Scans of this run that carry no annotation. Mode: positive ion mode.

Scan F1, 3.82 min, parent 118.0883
peak_mz | RA
76.9356 | 1796
118.0895 | 10000

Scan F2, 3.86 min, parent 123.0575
peak_mz | RA
78.0357 | 845
80.0525 | 10000
81.0544 | 1086
96.0445 | 483
107.0596 | 1207
123.0570 | 4929

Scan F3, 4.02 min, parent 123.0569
peak_mz | RA
80.0514 | 9561
83.0602 | 1425
96.0473 | 2520
97.0041 | 740
106.0295 | 767
123.0582 | 10000

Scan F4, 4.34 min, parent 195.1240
peak_mz | RA
94.9425 | 595
107.0535 | 1166
108.0504 | 786
117.0354 | 500
135.0452 | 10000
165.0829 | 881

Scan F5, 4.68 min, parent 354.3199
peak_mz | RA
77.0052 | 2986
78.0137 | 2140
79.0232 | 10000
81.0024 | 3433
81.0191 | 1891
95.0183 | 1940
95.0857 | 1741
97.0078 | 2189
97.0296 | 1940
116.9757 | 1741
117.0772 | 3879
133.0704 | 2189
154.1657 | 1741
188.1057 | 2140
242.0730 | 1940
259.2299 | 2189
313.2896 | 1990
331.3016 | 2637

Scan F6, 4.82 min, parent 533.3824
peak_mz | RA
81.0727 | 1818
86.1003 | 1028
95.0881 | 1740
109.0591 | 1305
137.1362 | 1740
172.0405 | 1226
184.0722 | 4507
195.1090 | 1265
196.1052 | 1146
197.0174 | 1067
263.0282 | 1383
334.1756 | 1265
354.2713 | 1423
475.2672 | 1462
513.1656 | 1107
531.3686 | 1265
531.4024 | 1937
533.3846 | 10000

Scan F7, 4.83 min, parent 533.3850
peak_mz | RA
88.0420 | 1475
93.9839 | 2212
95.0882 | 1428
116.0378 | 1475
146.0437 | 2489
155.0136 | 1981
168.0695 | 1843
179.1189 | 1705
184.0732 | 5898
192.0626 | 1843
247.0194 | 1613
285.9019 | 2350
287.0527 | 1705
304.1382 | 1797
312.2206 | 1797
369.2272 | 1613
439.3407 | 1567
533.3796 | 10000

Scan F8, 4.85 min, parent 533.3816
peak_mz | RA
84.0786 | 1730
86.0994 | 2954
91.0574 | 2913
93.0756 | 2996
107.0842 | 2448
116.0375 | 1646
123.1203 | 1519
125.0019 | 1350
125.8517 | 1603
137.0466 | 1434
148.1215 | 1519
165.0976 | 1434
174.0921 | 1857
185.0759 | 1434
213.9587 | 1393
260.1711 | 1350
422.0971 | 1434
533.3844 | 10000

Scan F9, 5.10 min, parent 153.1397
peak_mz | RA
96.0707 | 862
96.0886 | 1121
98.0836 | 546
111.0899 | 948
115.9603 | 546
125.1103 | 2328
153.1407 | 10000

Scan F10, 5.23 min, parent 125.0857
peak_mz | RA
81.0717 | 4777
83.0617 | 10000
84.0459 | 5375
95.0462 | 3434
101.9495 | 4030
102.9488 | 5970
116.9783 | 5076
125.0820 | 7314

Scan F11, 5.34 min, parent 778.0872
peak_mz | RA
79.0576 | 583
83.0881 | 591
85.1043 | 1593
86.0987 | 2610
95.0881 | 844
98.9860 | 875
105.0731 | 750
109.1028 | 591
125.0019 | 2026
182.0837 | 505
184.0764 | 10000
185.0791 | 1396
241.9488 | 497
243.9415 | 867
449.9528 | 528
603.5345 | 568
693.9895 | 5796
694.9977 | 631

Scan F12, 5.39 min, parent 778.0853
peak_mz | RA
84.0833 | 670
86.0982 | 2089
97.0670 | 775
98.9877 | 573
104.1093 | 775
109.1038 | 564
121.1035 | 934
125.0024 | 2212
153.9844 | 520
176.9941 | 511
184.0757 | 10000
185.0804 | 714
245.9379 | 617
449.9715 | 679
450.9588 | 740
561.9721 | 1146
603.5281 | 705
693.9908 | 4863

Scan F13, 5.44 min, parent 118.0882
peak_mz | RA
76.9346 | 4314
77.9411 | 1371
82.0544 | 1250
92.9486 | 1008
93.9616 | 1653
94.9459 | 7178
112.9571 | 1089
118.0877 | 10000

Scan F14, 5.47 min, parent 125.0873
peak_mz | RA
83.0626 | 7740
84.0608 | 2695
92.9481 | 4087
97.0425 | 2608
116.9707 | 6520
125.0892 | 10000

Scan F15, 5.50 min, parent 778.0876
peak_mz | RA
79.0563 | 721
81.0720 | 1364
86.0985 | 3550
95.0867 | 860
104.1032 | 554
119.0882 | 627
125.0016 | 2347
153.0050 | 591
184.0754 | 10000
185.0767 | 656
233.9818 | 591
241.9518 | 532
243.9456 | 1152
245.9367 | 1086
561.9790 | 962
693.9899 | 4795
694.9893 | 882
736.0452 | 539

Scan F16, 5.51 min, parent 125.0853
peak_mz | RA
80.0542 | 2979
83.0628 | 10000
106.0665 | 2625
107.0621 | 1773
110.9599 | 2270
119.9589 | 2625
125.0864 | 5673

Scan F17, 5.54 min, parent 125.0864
peak_mz | RA
83.0616 | 10000
84.0463 | 5699
107.0638 | 8486
110.0600 | 2675
110.9571 | 3836

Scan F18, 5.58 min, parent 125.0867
peak_mz | RA
83.0613 | 6362
84.0576 | 1448
96.0468 | 1491
101.9430 | 1667
107.0617 | 2062
108.9409 | 702
125.0859 | 10000

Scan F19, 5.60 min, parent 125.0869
peak_mz | RA
79.0555 | 1623
81.0534 | 1476
83.0622 | 10000
84.0602 | 2251
107.0624 | 1218
116.9749 | 1218
119.0896 | 812
125.0875 | 6197

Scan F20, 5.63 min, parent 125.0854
peak_mz | RA
83.0620 | 8291
84.0542 | 4175
106.0505 | 2025
107.0598 | 1898
125.0869 | 10000

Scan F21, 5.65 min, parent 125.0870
peak_mz | RA
80.0496 | 1448
81.0566 | 1041
83.0615 | 10000
84.0591 | 4207
107.0288 | 1494
107.0623 | 5476
109.0555 | 1357
116.9736 | 2805
125.0840 | 6651

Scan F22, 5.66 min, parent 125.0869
peak_mz | RA
83.0631 | 10000
85.0762 | 3686
108.0530 | 5265
116.9772 | 2194

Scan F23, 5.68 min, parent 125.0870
peak_mz | RA
83.0628 | 9516
85.9546 | 2169
107.0629 | 10000
108.8602 | 1566
116.9719 | 3853
119.9600 | 3133

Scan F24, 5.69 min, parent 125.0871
peak_mz | RA
83.0588 | 5782
96.0522 | 3635
107.0626 | 1074
125.0877 | 10000

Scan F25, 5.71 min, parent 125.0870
peak_mz | RA
81.0548 | 1443
83.0631 | 2886
84.0529 | 1587
125.0843 | 10000

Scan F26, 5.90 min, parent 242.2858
peak_mz | RA
95.0167 | 867
97.0146 | 936
100.1194 | 822
111.0433 | 434
113.0183 | 525
120.0577 | 753
129.0430 | 1005
145.0432 | 776
147.0694 | 776
149.0948 | 662
163.0372 | 616
215.1182 | 571
242.2883 | 10000

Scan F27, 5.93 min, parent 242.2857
peak_mz | RA
113.0162 | 1250
127.0353 | 536
129.0497 | 2678
130.0701 | 679
131.0562 | 1500
170.1389 | 822
207.1314 | 1357
216.1228 | 1036
242.2879 | 10000

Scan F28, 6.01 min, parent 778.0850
peak_mz | RA
83.0853 | 939
86.0998 | 3584
87.0483 | 1615
125.0018 | 2939
145.0996 | 923
184.0745 | 10000
215.9729 | 954
242.9204 | 923
243.9408 | 3708
245.9345 | 846
256.9630 | 1277
297.9338 | 1370
315.9398 | 892
480.0109 | 1584
561.9656 | 1461
693.9936 | 7231
695.0072 | 1661
736.0320 | 1138

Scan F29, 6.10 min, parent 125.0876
peak_mz | RA
82.0561 | 1134
83.0619 | 10000
84.0621 | 3697
92.9479 | 924
107.0640 | 3026
119.9649 | 1596
125.0904 | 5713

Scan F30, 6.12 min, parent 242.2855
peak_mz | RA
77.0380 | 244
79.0555 | 447
91.0616 | 854
95.0822 | 508
113.0186 | 1708
116.0109 | 224
131.0311 | 569
133.0303 | 772
145.0449 | 630
184.1142 | 488
187.1104 | 305
223.1649 | 589
226.1766 | 752
242.2874 | 10000

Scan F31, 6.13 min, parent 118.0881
peak_mz | RA
76.9343 | 3347
94.9452 | 2957
111.9601 | 1323
118.0873 | 10000

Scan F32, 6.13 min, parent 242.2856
peak_mz | RA
95.0076 | 647
110.0480 | 751
113.0180 | 1984
129.0495 | 2964
130.0783 | 605
131.0884 | 773
145.0281 | 981
159.0699 | 459
161.0504 | 773
173.1187 | 564
209.0217 | 1023
242.2876 | 10000

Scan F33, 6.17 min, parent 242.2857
peak_mz | RA
79.0236 | 781
93.0718 | 865
95.0079 | 485
95.0904 | 1140
111.0397 | 654
113.0169 | 1076
141.0468 | 970
143.0870 | 739
151.9898 | 443
152.9852 | 781
163.1532 | 759
164.0632 | 1055
177.1286 | 485
202.1253 | 717
223.1631 | 654
226.1824 | 401
242.2876 | 10000

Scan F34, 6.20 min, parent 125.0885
peak_mz | RA
83.0637 | 6279
84.0435 | 2171
91.0567 | 1124
97.0477 | 1279
98.0742 | 892
101.9514 | 1628
107.0643 | 969
108.0642 | 1900
116.9741 | 1357
119.9624 | 2753
125.0882 | 10000

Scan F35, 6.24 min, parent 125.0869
peak_mz | RA
83.0621 | 10000
84.0463 | 4928
84.0633 | 3335
93.9590 | 1194
101.9519 | 2041
115.9668 | 1293
116.9709 | 1642

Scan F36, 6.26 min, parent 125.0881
peak_mz | RA
78.0409 | 1016
80.0503 | 1526
81.0542 | 1186
83.0635 | 10000
84.0482 | 3643
107.0621 | 2627
119.9223 | 1144
125.0886 | 9657

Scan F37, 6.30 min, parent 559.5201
peak_mz | RA
86.0993 | 295
87.0453 | 656
89.0624 | 314
121.1081 | 332
133.1025 | 277
168.0604 | 351
175.1251 | 379
199.0591 | 369
213.1436 | 286
215.1951 | 443
217.1505 | 295
232.9839 | 268
249.0349 | 453
288.2341 | 369
290.8945 | 360
516.3300 | 314
519.3961 | 314
559.5151 | 10000

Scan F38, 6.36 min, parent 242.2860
peak_mz | RA
77.0103 | 1087
80.0822 | 1398
113.0177 | 1615
115.0177 | 839
129.0499 | 528
144.8913 | 341
153.0346 | 1087
154.0818 | 901
161.1002 | 1149
181.0822 | 1273
203.0898 | 497
213.1226 | 745
224.1686 | 1677
227.1273 | 1149
242.2874 | 10000

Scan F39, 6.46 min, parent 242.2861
peak_mz | RA
83.0615 | 815
91.0592 | 617
94.0315 | 683
95.0568 | 771
107.0371 | 1168
109.0434 | 639
113.0142 | 1476
129.0506 | 2952
130.0354 | 661
132.0663 | 727
137.1367 | 639
167.9879 | 529
168.0595 | 771
179.0613 | 793
199.2248 | 661
223.1714 | 1344
225.1416 | 551
242.2884 | 10000

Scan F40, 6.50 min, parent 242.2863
peak_mz | RA
95.0510 | 775
97.0681 | 1127
97.1019 | 986
111.0363 | 798
113.0185 | 728
115.9653 | 704
127.0310 | 657
147.0421 | 963
149.0484 | 634
168.0545 | 845
187.1250 | 845
214.0935 | 1174
242.2894 | 10000

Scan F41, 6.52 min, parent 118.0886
peak_mz | RA
76.9359 | 2406
77.9361 | 1792
83.1014 | 519
94.9454 | 4199
118.0922 | 10000

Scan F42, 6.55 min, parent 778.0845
peak_mz | RA
86.1017 | 828
150.9928 | 645
153.0064 | 692
153.9880 | 557
180.9809 | 637
183.9535 | 565
184.0755 | 2427
241.9426 | 939
243.9426 | 1655
297.9287 | 620
315.9400 | 844
317.9405 | 549
429.9488 | 1018
449.9563 | 947
541.9641 | 692
693.9918 | 10000
695.0005 | 1241
736.0297 | 1169

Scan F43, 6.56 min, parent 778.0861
peak_mz | RA
86.0983 | 656
87.0453 | 869
91.0591 | 798
173.9908 | 603
184.0740 | 2438
234.9660 | 576
243.9423 | 1693
244.9286 | 585
245.9420 | 966
297.9291 | 789
317.9470 | 1082
337.9433 | 958
541.9675 | 1250
561.9777 | 1631
563.9702 | 718
579.9401 | 647
693.9939 | 10000
694.9922 | 1799

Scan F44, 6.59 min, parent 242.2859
peak_mz | RA
113.0258 | 1381
129.0455 | 789
147.0398 | 1267
149.0090 | 310
170.0790 | 676
201.1038 | 1353
215.1314 | 1127
242.2880 | 10000

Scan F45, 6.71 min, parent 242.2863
peak_mz | RA
83.0514 | 582
96.0123 | 630
97.0637 | 695
113.0162 | 372
117.9766 | 614
129.0493 | 2181
145.0424 | 937
155.1828 | 630
159.0722 | 582
183.1186 | 404
201.2066 | 468
202.1251 | 614
221.1469 | 679
223.1633 | 307
242.2874 | 10000

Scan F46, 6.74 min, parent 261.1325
peak_mz | RA
74.9402 | 789
95.0148 | 1542
105.0761 | 1147
117.9609 | 789
123.0831 | 681
128.0621 | 1398
133.0549 | 645
134.0631 | 1183
191.0432 | 1470
211.1366 | 896
246.9182 | 1326
248.9054 | 968
261.1326 | 10000

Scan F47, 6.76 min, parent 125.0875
peak_mz | RA
80.0509 | 408
81.0547 | 686
83.0633 | 10000
84.0517 | 980
92.9476 | 572
99.0769 | 605
101.9535 | 670
105.0513 | 605
107.0645 | 915
110.0262 | 686
119.9584 | 768

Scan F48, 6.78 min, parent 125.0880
peak_mz | RA
80.0510 | 489
81.0477 | 417
83.0619 | 10000
84.0648 | 2331
96.0468 | 403
97.0735 | 676
107.0615 | 1165
122.0446 | 820
125.0848 | 4562

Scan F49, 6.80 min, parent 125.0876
peak_mz | RA
78.0356 | 915
83.0629 | 10000
84.0418 | 634
84.0662 | 2348
107.0631 | 3451
109.0773 | 822

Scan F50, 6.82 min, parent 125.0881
peak_mz | RA
79.0574 | 907
83.0625 | 10000
84.0594 | 4233
90.0389 | 524
92.9499 | 726
96.0475 | 1372
98.0740 | 504
101.0709 | 665
107.0608 | 766
108.0703 | 928
125.0906 | 5826

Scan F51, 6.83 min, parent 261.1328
peak_mz | RA
105.0716 | 398
110.9580 | 632
116.9749 | 679
137.0995 | 773
159.0767 | 1241
186.1020 | 820
218.1516 | 468
220.1447 | 820
246.1299 | 1030
261.1316 | 10000

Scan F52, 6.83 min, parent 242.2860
peak_mz | RA
92.9490 | 962
102.1307 | 1168
113.0161 | 2371
114.0158 | 1134
115.0551 | 962
129.0468 | 2544
145.1048 | 790
159.0969 | 1134
182.1055 | 756
196.1028 | 894
223.1619 | 859
225.1339 | 1168
226.1523 | 1753
240.0969 | 481
242.2881 | 10000

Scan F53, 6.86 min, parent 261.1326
peak_mz | RA
79.9949 | 821
133.9771 | 895
134.0724 | 485
161.0547 | 1231
161.0876 | 1082
165.1149 | 858
177.1184 | 1008
220.8701 | 1418
233.8969 | 1045
259.2778 | 1268
261.1319 | 10000

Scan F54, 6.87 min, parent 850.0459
peak_mz | RA
87.0465 | 446
175.9882 | 486
184.0749 | 823
185.9556 | 456
245.9410 | 1820
246.9224 | 1068
266.9313 | 416
317.9398 | 426
339.9456 | 642
543.9525 | 511
563.9653 | 517
675.9785 | 1720
808.0031 | 10000
809.0026 | 1389
850.0482 | 1268

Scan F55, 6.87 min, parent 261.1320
peak_mz | RA
95.0595 | 603
96.0838 | 704
115.9640 | 955
119.0617 | 854
119.0934 | 804
145.0915 | 1181
165.0794 | 804
173.0753 | 1206
202.1347 | 880
261.1324 | 10000

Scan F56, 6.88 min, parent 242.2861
peak_mz | RA
74.9399 | 740
79.0571 | 1384
83.0884 | 1169
95.0525 | 1026
100.0793 | 907
102.0935 | 787
109.0752 | 430
119.0285 | 1050
129.0488 | 1217
130.0531 | 525
134.0708 | 955
145.0459 | 453
161.1046 | 549
186.1272 | 836
202.1345 | 931
242.2877 | 10000

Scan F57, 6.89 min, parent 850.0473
peak_mz | RA
90.0161 | 568
91.0575 | 481
154.9980 | 654
184.0749 | 1199
245.9374 | 1880
246.9232 | 836
254.9724 | 481
299.9292 | 1003
317.9424 | 699
319.9346 | 1163
359.9507 | 618
431.9464 | 899
451.9505 | 726
543.9650 | 495
675.9874 | 1766
808.0012 | 10000
809.0016 | 767
850.0460 | 822

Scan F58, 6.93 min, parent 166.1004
peak_mz | RA
82.0627 | 593
83.0626 | 3340
84.0620 | 949
94.0640 | 508
107.0281 | 526
107.0616 | 627
108.0682 | 610
124.0382 | 593
124.0611 | 508
124.0890 | 10000
125.0715 | 1322
125.0913 | 475
138.0663 | 576
138.1041 | 526
149.0821 | 1305
166.0995 | 1237

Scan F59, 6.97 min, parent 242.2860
peak_mz | RA
85.1023 | 949
92.9531 | 741
95.0500 | 1412
105.0770 | 949
111.0397 | 555
113.0173 | 856
116.0749 | 579
127.0355 | 903
128.0014 | 856
129.0520 | 5464
140.0509 | 741
145.0416 | 625
153.0598 | 741
159.0868 | 787
161.0953 | 625
168.0566 | 1088
207.1284 | 648
242.2875 | 10000

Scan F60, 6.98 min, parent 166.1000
peak_mz | RA
80.0503 | 463
83.0626 | 2408
97.0780 | 479
107.0601 | 479
109.0793 | 431
112.0876 | 431
121.0757 | 479
123.0883 | 479
124.0879 | 10000
125.0921 | 893
126.0785 | 446
127.0513 | 494
137.1172 | 781
148.0927 | 510
149.0917 | 431
166.1017 | 2329

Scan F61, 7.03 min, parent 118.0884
peak_mz | RA
76.9364 | 1600
91.0566 | 1000
94.9453 | 760
94.9644 | 440
112.9588 | 1520
118.0865 | 10000

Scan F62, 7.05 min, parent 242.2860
peak_mz | RA
81.0731 | 540
95.0516 | 503
113.0163 | 1068
115.9660 | 239
118.0291 | 314
129.0505 | 1470
150.0695 | 314
165.0779 | 402
172.0752 | 276
186.0923 | 377
211.0576 | 402
225.1096 | 465
226.1012 | 465
227.1246 | 616
242.2882 | 10000

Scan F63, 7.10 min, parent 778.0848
peak_mz | RA
109.1046 | 621
117.0951 | 568
180.9734 | 667
243.9444 | 1794
244.9387 | 759
245.9393 | 1296
246.9220 | 751
256.9740 | 583
297.9342 | 606
315.9458 | 867
317.9411 | 575
429.9499 | 989
449.9562 | 606
541.9503 | 713
561.9691 | 1119
693.9939 | 10000
694.9993 | 1680
736.0267 | 1479

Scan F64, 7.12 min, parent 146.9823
peak_mz | RA
80.0514 | 497
82.0555 | 837
95.0508 | 969
107.0657 | 497
118.0655 | 497
118.9717 | 812
120.0806 | 837
121.0760 | 1571
122.9754 | 1256
123.9662 | 10000
132.0724 | 786
133.9587 | 942

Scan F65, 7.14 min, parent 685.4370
peak_mz | RA
81.0722 | 1259
87.0456 | 505
125.0970 | 467
152.9668 | 467
240.9845 | 1077
251.0449 | 496
252.0663 | 429
254.9686 | 448
254.9917 | 486
259.9109 | 429
327.0773 | 544
353.1158 | 620
405.3026 | 477
440.2136 | 648
496.2606 | 648
597.9473 | 1516
599.9408 | 429
685.4345 | 10000

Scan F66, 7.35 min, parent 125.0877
peak_mz | RA
83.0629 | 10000
84.0426 | 1141
84.0611 | 1563
84.0852 | 781
97.0764 | 610
98.0737 | 438
107.0615 | 1406
116.9751 | 422
119.9635 | 500
125.0867 | 7126

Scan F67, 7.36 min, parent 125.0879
peak_mz | RA
81.0557 | 643
83.0630 | 10000
84.0475 | 1786
84.0611 | 1893
96.0452 | 678
97.0770 | 857
107.0615 | 4214
110.0823 | 572
116.9759 | 500
125.0862 | 6305

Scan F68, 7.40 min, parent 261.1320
peak_mz | RA
79.0583 | 883
110.9606 | 784
115.9667 | 784
123.0477 | 1111
149.0803 | 751
163.0993 | 1078
201.1196 | 915
204.1074 | 1503
226.2563 | 1209
233.9040 | 1111
261.1327 | 10000

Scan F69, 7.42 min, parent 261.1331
peak_mz | RA
102.1331 | 1025
123.0933 | 778
131.0798 | 1520
137.0637 | 778
143.0873 | 1272
147.1061 | 742
161.1341 | 813
177.0719 | 1131
200.1347 | 1025
219.1076 | 636
231.1438 | 778
242.1281 | 1272
243.1353 | 707
244.1109 | 1060
246.1584 | 1555
251.9071 | 813
259.1189 | 954
261.1354 | 10000

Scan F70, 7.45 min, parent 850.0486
peak_mz | RA
87.0468 | 542
92.0310 | 520
175.9919 | 1084
245.9379 | 2812
247.9367 | 933
254.9731 | 628
266.9315 | 572
299.9290 | 916
317.9380 | 649
319.9349 | 946
339.9438 | 873
359.9484 | 585
543.9586 | 693
655.9680 | 525
675.9728 | 1544
808.0024 | 10000
809.0000 | 1256
850.0384 | 740

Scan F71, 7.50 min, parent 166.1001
peak_mz | RA
80.0488 | 690
82.0599 | 1071
83.0649 | 2167
84.0192 | 738
84.0465 | 1976
96.0497 | 714
123.0899 | 1571
124.0886 | 10000
125.0938 | 643
126.0554 | 952
136.0784 | 1071
148.0848 | 2072
150.0751 | 595
166.0983 | 1285

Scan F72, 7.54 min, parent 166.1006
peak_mz | RA
81.0698 | 537
83.0618 | 1853
96.0599 | 439
97.0857 | 665
107.0666 | 820
120.0461 | 566
123.0843 | 990
124.0887 | 10000
125.0799 | 1004
131.0889 | 424
137.0607 | 467
149.0700 | 1174
150.0655 | 495

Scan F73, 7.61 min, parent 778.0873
peak_mz | RA
151.0104 | 1014
180.9750 | 577
182.9689 | 632
184.0748 | 1349
231.9899 | 772
241.9421 | 809
243.9421 | 1870
248.9188 | 726
297.9319 | 1135
317.9380 | 921
318.9267 | 623
357.9517 | 642
429.9546 | 921
449.9543 | 949
541.9655 | 939
561.9702 | 1042
693.9902 | 10000
778.0811 | 1246

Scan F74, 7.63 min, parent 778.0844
peak_mz | RA
92.0320 | 600
95.0109 | 789
152.9989 | 600
175.9879 | 1053
180.9718 | 617
182.9709 | 715
243.9432 | 1505
244.9256 | 1292
297.9239 | 715
317.9464 | 625
429.9526 | 1209
449.9428 | 905
541.9712 | 978
561.9664 | 921
693.9910 | 10000
695.0027 | 1653
736.0406 | 987
778.0897 | 938

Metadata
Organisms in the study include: Mus musculus, Trypanosoma cruzi
Acquired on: maXis
Project: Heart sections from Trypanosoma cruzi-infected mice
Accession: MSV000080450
